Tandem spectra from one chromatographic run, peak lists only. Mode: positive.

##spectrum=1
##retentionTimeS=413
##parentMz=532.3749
# m/z,norm. int. [%]
83.0872,41
144.0851,100
153.1364,41
177.1111,72
243.1270,62
291.0687,41
333.1725,43
377.2028,53
475.7772,59
530.4877,53
$$$$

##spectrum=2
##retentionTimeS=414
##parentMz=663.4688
# m/z,norm. int. [%]
327.0783,14
383.1425,37
439.2057,71
440.2046,11
495.2659,100
496.2684,34
551.3295,91
552.3315,25
607.3973,31
608.4011,15
$$$$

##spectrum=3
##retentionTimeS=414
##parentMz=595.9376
# m/z,norm. int. [%]
133.0869,78
166.0826,66
287.1994,76
310.3207,73
377.2151,71
465.2555,83
503.1320,66
515.9951,100
569.3145,73
593.4008,71
$$$$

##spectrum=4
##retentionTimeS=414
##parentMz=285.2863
# m/z,norm. int. [%]
111.0732,13
120.0405,12
146.0581,18
147.0690,14
160.0470,14
172.0747,14
175.0618,28
186.0586,100
188.0697,13
200.0714,38
$$$$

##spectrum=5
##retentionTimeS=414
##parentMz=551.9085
# m/z,norm. int. [%]
89.0587,100
144.0698,98
149.1323,75
199.0878,95
281.1179,82
286.1849,85
288.2698,75
393.2151,73
441.3321,75
541.3182,77
$$$$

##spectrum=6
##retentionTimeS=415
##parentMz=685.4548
# m/z,norm. int. [%]
147.0845,43
327.9577,39
340.3430,39
384.1438,100
441.2023,72
495.2711,45
496.2724,48
532.8543,48
607.3901,45
627.9356,52
$$$$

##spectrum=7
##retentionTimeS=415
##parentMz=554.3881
# m/z,norm. int. [%]
71.0872,35
111.1203,37
166.0991,30
221.1415,55
257.1362,30
265.1601,30
419.2141,34
551.3881,100
551.6198,54
552.3950,38
$$$$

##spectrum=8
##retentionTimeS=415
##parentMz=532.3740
# m/z,norm. int. [%]
87.0492,95
89.0768,68
144.0852,58
191.0670,71
217.1340,71
229.1491,82
305.1505,71
402.4453,100
407.7437,63
444.3236,61
$$$$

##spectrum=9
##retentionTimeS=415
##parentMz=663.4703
# m/z,norm. int. [%]
383.1428,31
384.1440,9
439.2076,54
440.2133,10
495.2693,100
496.2707,30
551.3295,79
552.3312,28
607.3939,28
608.3942,11
$$$$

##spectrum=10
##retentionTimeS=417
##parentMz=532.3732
# m/z,norm. int. [%]
99.8643,50
133.1018,65
175.0981,67
274.1406,100
289.1041,56
421.2397,50
433.0961,72
459.2946,54
529.4102,61
529.4993,78
$$$$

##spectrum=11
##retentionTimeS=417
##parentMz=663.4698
# m/z,norm. int. [%]
327.0794,17
383.1447,37
384.1499,11
439.2049,65
440.2099,14
495.2672,100
496.2695,22
551.3354,69
552.3344,27
607.3984,30
$$$$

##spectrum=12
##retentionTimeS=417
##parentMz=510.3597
# m/z,norm. int. [%]
87.0433,73
89.0588,100
271.1096,44
342.1920,48
391.1959,44
481.2576,50
507.3504,44
$$$$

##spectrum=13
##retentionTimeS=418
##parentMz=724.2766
# m/z,norm. int. [%]
359.0446,3
495.2769,5
667.2082,4
683.2358,30
684.2409,9
685.2335,13
685.4428,100
686.2374,6
686.4440,35
687.4454,3
$$$$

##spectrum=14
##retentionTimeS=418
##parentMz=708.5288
# m/z,norm. int. [%]
383.1429,27
439.2042,62
440.2147,25
495.2671,93
496.2713,31
551.3288,83
607.3887,100
608.4062,44
663.4592,57
664.4538,30
$$$$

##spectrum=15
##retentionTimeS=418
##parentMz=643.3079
# m/z,norm. int. [%]
224.0639,64
235.0534,85
280.1039,100
290.2107,64
310.1303,64
311.2920,64
312.1991,73
439.1928,67
543.2783,67
641.4247,88
$$$$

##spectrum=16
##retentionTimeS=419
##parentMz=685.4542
# m/z,norm. int. [%]
280.0923,4
441.2122,4
496.2660,5
552.3288,4
639.2957,5
643.2975,100
644.2946,37
645.2994,7
646.2998,5
683.2407,5
$$$$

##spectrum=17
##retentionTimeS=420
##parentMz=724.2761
# m/z,norm. int. [%]
333.0295,2
495.2654,5
551.3245,2
667.1995,3
683.2316,11
684.2435,7
685.2379,5
685.4394,100
686.4417,29
687.4450,3
$$$$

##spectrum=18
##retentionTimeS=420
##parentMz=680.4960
# m/z,norm. int. [%]
383.1376,20
439.2112,44
495.2684,100
496.2658,24
551.3353,69
552.3295,34
607.3932,50
608.3959,26
643.2885,34
663.4595,25
$$$$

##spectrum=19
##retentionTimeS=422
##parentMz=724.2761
# m/z,norm. int. [%]
439.2045,4
495.2641,7
551.3251,4
683.2324,20
684.2383,6
685.2360,7
685.4379,100
686.4398,33
687.4406,3
703.4426,3
$$$$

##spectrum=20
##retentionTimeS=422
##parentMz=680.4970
# m/z,norm. int. [%]
439.2047,47
495.2678,90
496.2657,34
551.3299,100
553.3179,13
607.3915,72
608.3931,35
643.2881,13
663.4573,23
664.4417,12
$$$$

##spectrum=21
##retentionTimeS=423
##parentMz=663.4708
# m/z,norm. int. [%]
327.0771,12
383.1392,36
384.1426,12
439.2022,84
440.2031,16
495.2651,100
496.2679,33
551.3270,80
552.3321,33
607.3898,28
$$$$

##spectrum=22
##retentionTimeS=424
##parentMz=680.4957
# m/z,norm. int. [%]
383.1371,19
439.2021,99
440.2031,14
495.2630,100
496.2675,33
551.3293,76
552.3274,51
607.3882,64
608.4009,31
663.4478,32
$$$$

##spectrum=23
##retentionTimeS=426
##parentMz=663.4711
# m/z,norm. int. [%]
327.0750,6
383.1409,38
439.2012,75
440.2006,11
495.2627,100
496.2659,23
551.3270,78
552.3279,21
607.3907,28
608.3931,12
$$$$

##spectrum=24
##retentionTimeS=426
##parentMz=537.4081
# m/z,norm. int. [%]
180.0657,100
182.9941,68
223.1472,65
286.1723,75
365.1173,60
369.2105,68
495.2251,53
$$$$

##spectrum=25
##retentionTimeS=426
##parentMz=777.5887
# m/z,norm. int. [%]
151.1072,40
260.1379,67
437.3080,54
461.2877,35
505.3187,33
512.4939,37
551.3054,40
577.4919,46
607.3809,100
773.5148,39
$$$$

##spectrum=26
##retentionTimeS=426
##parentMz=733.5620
# m/z,norm. int. [%]
90.0655,50
261.1566,52
387.3697,45
393.2971,38
514.6751,50
592.5230,79
632.2352,100
687.4500,48
688.4356,50
690.4783,48
$$$$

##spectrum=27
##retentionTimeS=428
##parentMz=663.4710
# m/z,norm. int. [%]
327.0753,10
383.1373,17
439.2019,61
440.2052,11
495.2637,100
496.2673,28
551.3269,78
552.3280,25
607.3873,32
608.3904,9
$$$$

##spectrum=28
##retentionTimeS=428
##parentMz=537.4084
# m/z,norm. int. [%]
133.1007,79
224.1479,69
369.2045,100
487.3975,55
534.3962,74
535.3101,95
$$$$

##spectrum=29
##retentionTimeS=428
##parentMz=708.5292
# m/z,norm. int. [%]
439.1952,64
440.2094,15
495.2616,100
496.2695,22
551.3266,83
552.3345,24
607.3892,75
608.3912,35
663.4598,31
664.4839,9
$$$$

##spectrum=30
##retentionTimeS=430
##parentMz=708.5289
# m/z,norm. int. [%]
383.1439,21
439.2028,34
495.2674,100
496.2679,27
551.3287,67
552.3310,17
607.3882,77
608.3853,28
663.4427,46
664.4535,20
$$$$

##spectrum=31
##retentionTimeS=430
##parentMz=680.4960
# m/z,norm. int. [%]
383.1398,22
439.2036,72
440.2058,33
495.2674,100
496.2598,35
551.3256,65
552.3267,29
607.3843,85
608.3911,21
663.4550,29
$$$$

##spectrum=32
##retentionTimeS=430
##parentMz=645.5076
# m/z,norm. int. [%]
602.3343,100
$$$$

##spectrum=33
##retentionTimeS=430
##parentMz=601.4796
# m/z,norm. int. [%]
288.1923,100
366.1899,58
564.9090,50
599.3530,63
$$$$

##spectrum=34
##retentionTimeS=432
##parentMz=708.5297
# m/z,norm. int. [%]
383.1434,23
439.2046,75
495.2694,100
496.2650,32
551.3295,64
552.3301,27
607.3964,72
608.3981,25
663.4540,37
664.4525,17
$$$$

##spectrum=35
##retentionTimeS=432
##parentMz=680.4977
# m/z,norm. int. [%]
383.1376,26
439.1994,89
495.2655,94
496.2734,39
551.3262,100
552.3295,19
607.3971,90
608.3961,36
609.3934,16
663.4510,32
$$$$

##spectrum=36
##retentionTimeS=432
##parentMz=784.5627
# m/z,norm. int. [%]
122.0983,100
123.0987,16
124.0903,23
238.8401,6
281.0749,6
383.1346,6
439.2052,5
495.2639,6
551.3498,6
663.4446,8
$$$$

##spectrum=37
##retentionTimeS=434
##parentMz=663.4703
# m/z,norm. int. [%]
383.1447,29
384.1431,11
439.2034,53
440.2135,17
495.2671,100
496.2725,21
551.3318,60
552.3300,21
607.4004,28
608.3895,11
$$$$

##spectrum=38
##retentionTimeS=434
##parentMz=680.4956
# m/z,norm. int. [%]
384.1408,19
439.2023,50
440.2193,19
495.2672,100
496.2641,33
551.3330,67
552.3320,19
607.3942,68
608.4114,23
663.4573,35
$$$$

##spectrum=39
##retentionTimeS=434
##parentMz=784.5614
# m/z,norm. int. [%]
118.0865,6
122.0993,100
123.0980,26
124.0899,8
310.3439,6
316.1878,6
495.2636,8
496.2646,8
551.3245,15
552.3196,7
$$$$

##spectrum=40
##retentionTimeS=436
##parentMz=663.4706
# m/z,norm. int. [%]
251.0497,20
328.0842,15
383.1384,34
439.2029,54
440.2024,33
495.2633,100
496.2764,35
551.3252,74
552.3169,30
607.3829,25
$$$$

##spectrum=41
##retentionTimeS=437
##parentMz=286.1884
# m/z,norm. int. [%]
132.0374,18
146.0611,16
147.0585,19
175.0641,39
186.0549,100
188.0711,25
189.0767,19
200.0781,24
226.0907,17
284.3377,19
$$$$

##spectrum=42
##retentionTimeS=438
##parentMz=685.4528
# m/z,norm. int. [%]
122.0946,68
123.0967,92
286.1761,100
373.1507,68
397.2548,78
407.2260,70
415.2530,65
507.2978,65
598.3087,68
683.2614,89
$$$$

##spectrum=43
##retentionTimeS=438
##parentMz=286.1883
# m/z,norm. int. [%]
104.0466,12
146.0595,25
174.0524,13
175.0642,76
186.0567,100
188.0683,17
189.0708,18
200.0719,10
202.0835,23
212.1551,10
$$$$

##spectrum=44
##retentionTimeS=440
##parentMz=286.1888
# m/z,norm. int. [%]
147.0684,54
174.0557,23
175.0639,87
176.0588,16
177.0673,14
186.0542,100
187.0602,39
188.0690,50
192.0711,16
200.0677,40
$$$$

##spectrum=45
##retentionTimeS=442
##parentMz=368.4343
# m/z,norm. int. [%]
83.0810,8
102.0926,5
148.9683,5
175.0672,6
241.1698,6
282.6899,6
284.2955,100
285.2972,18
329.2155,6
366.3670,8
$$$$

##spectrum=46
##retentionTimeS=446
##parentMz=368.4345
# m/z,norm. int. [%]
132.0815,24
220.9736,29
270.1132,42
284.3011,100
$$$$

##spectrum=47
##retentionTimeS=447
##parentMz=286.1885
# m/z,norm. int. [%]
146.0620,27
158.0579,23
160.0677,35
161.0449,23
174.0562,31
175.0663,64
186.0543,100
188.0678,68
202.0941,57
212.1102,23
$$$$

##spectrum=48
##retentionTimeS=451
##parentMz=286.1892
# m/z,norm. int. [%]
147.0688,35
174.0534,37
175.0645,54
176.0690,15
186.0524,40
188.0685,36
200.0691,13
202.0847,30
284.2899,15
286.1870,100
$$$$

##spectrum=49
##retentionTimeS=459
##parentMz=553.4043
# m/z,norm. int. [%]
263.1978,12
312.1808,3
313.1832,100
314.1832,9
315.1817,5
$$$$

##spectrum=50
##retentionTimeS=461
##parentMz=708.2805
# m/z,norm. int. [%]
299.0307,8
333.0578,8
383.0900,12
433.1242,10
651.2048,16
667.2403,100
668.2397,26
669.2364,42
670.2344,17
685.2516,10
$$$$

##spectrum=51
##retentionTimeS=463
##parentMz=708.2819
# m/z,norm. int. [%]
280.1147,12
383.1017,16
407.0108,12
417.1069,20
433.1166,16
445.1575,13
651.2153,21
667.2399,100
668.2488,51
669.2363,60
$$$$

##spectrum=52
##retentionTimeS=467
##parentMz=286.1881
# m/z,norm. int. [%]
146.0588,27
147.0756,14
174.0607,21
175.0657,21
176.0678,14
186.0558,100
188.0616,20
200.0677,15
201.0788,26
202.0924,14
$$$$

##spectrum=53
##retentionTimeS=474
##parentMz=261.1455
# m/z,norm. int. [%]
104.0475,15
144.0395,17
161.0452,19
175.0647,100
176.0818,14
186.0869,19
188.0695,18
189.0813,15
236.7767,16
$$$$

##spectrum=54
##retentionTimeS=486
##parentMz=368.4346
# m/z,norm. int. [%]
284.2886,100
285.2997,35
366.3608,53
$$$$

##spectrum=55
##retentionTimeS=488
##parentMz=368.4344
# m/z,norm. int. [%]
203.0341,100
207.9131,71
239.2406,65
268.1846,65
284.2911,65
286.2989,59
$$$$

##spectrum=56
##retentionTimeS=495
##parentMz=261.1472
# m/z,norm. int. [%]
130.0639,21
147.0681,18
172.0737,16
175.0609,100
176.0682,22
186.0506,12
188.0713,24
$$$$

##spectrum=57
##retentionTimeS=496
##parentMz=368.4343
# m/z,norm. int. [%]
176.0683,100
284.3018,80
285.2999,100
366.0683,87
$$$$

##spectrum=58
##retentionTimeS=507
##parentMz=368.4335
# m/z,norm. int. [%]
96.9238,58
184.8875,83
284.2886,100
324.3274,58
366.3492,25
$$$$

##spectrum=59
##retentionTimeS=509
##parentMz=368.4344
# m/z,norm. int. [%]
184.1082,68
284.2907,100
324.3242,40
340.1644,75
$$$$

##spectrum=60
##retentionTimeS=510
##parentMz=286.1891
# m/z,norm. int. [%]
146.0578,24
159.0688,25
174.0532,12
175.0622,57
176.0672,16
186.0563,100
187.0612,15
200.0854,11
228.0980,10
284.3310,20
$$$$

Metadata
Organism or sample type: Pseudomonas aeruginosa
Acquired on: microTOF LC
Sample: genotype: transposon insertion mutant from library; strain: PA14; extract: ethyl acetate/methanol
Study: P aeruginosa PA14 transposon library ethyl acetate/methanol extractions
